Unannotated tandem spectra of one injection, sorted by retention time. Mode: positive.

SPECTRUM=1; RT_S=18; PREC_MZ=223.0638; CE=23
m/z|интенсивность %
76.9152|8
89.0181|9
145.9529|8
147.9041|9
151.0931|9
183.2163|9
223.0637|100

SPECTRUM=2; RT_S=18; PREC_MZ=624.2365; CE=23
m/z|интенсивность %
71.4301|92
75.4546|87
84.6755|99
88.7700|97
116.4741|98
125.1175|89
195.8048|96
550.3367|100

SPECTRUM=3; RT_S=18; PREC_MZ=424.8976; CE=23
m/z|интенсивность %
128.1553|87
130.0891|90
145.0135|100
391.7233|96

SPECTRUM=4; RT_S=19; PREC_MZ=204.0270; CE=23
m/z|интенсивность %
46.0550|13
47.0361|15
165.2027|13
166.9604|15
187.8208|17
204.0271|100

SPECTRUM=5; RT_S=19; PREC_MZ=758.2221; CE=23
m/z|интенсивность %
149.0451|12
167.0556|7
221.0850|16
225.0431|9
239.0951|16
281.0506|42
295.1032|11
299.0617|100
341.0183|10
355.0707|43
359.0288|38
415.0366|48
429.0891|68
503.1075|49

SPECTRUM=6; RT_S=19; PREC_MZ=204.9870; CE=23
m/z|интенсивность %
52.0216|9
88.9780|19
93.9709|9
134.0919|10
204.9871|100

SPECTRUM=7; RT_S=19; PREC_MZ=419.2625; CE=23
m/z|интенсивность %
60.9111|98
70.9713|93
105.0199|85
181.1655|92
236.2548|85
308.8446|86
314.1953|100
342.8280|95

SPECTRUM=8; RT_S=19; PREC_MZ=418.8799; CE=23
m/z|интенсивность %
106.9158|95
126.1253|84
165.8286|100
239.2902|88
399.0081|91
406.8924|88

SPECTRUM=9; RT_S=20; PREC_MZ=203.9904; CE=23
m/z|интенсивность %
51.9321|15
203.9903|100

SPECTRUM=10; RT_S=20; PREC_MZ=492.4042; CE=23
m/z|интенсивность %
72.0467|64
88.9781|100
125.9489|70
283.8937|77
434.4509|67

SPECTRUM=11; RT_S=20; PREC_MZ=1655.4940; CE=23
m/z|интенсивность %
351.7176|96
389.1252|94
398.0246|100
495.8913|92

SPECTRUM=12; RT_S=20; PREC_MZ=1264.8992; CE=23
m/z|интенсивность %
163.8190|95
196.1337|83
206.0173|83
279.9682|85
286.2333|82
360.4309|87
392.6807|93
401.8935|87
574.8923|100
655.4794|99
726.0062|99
950.6223|89

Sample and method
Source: Homo sapiens
Instrument: Thermo Orbitrap Exploris 240
Study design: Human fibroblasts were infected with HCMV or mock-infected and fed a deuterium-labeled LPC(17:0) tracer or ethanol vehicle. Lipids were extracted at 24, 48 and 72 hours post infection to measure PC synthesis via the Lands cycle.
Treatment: HCMV infection (TB40/E-GFP)
Time: 24 hours post infection
Material: cultured fibroblast cells
Strain: HFF-hTERT fibroblasts
Project: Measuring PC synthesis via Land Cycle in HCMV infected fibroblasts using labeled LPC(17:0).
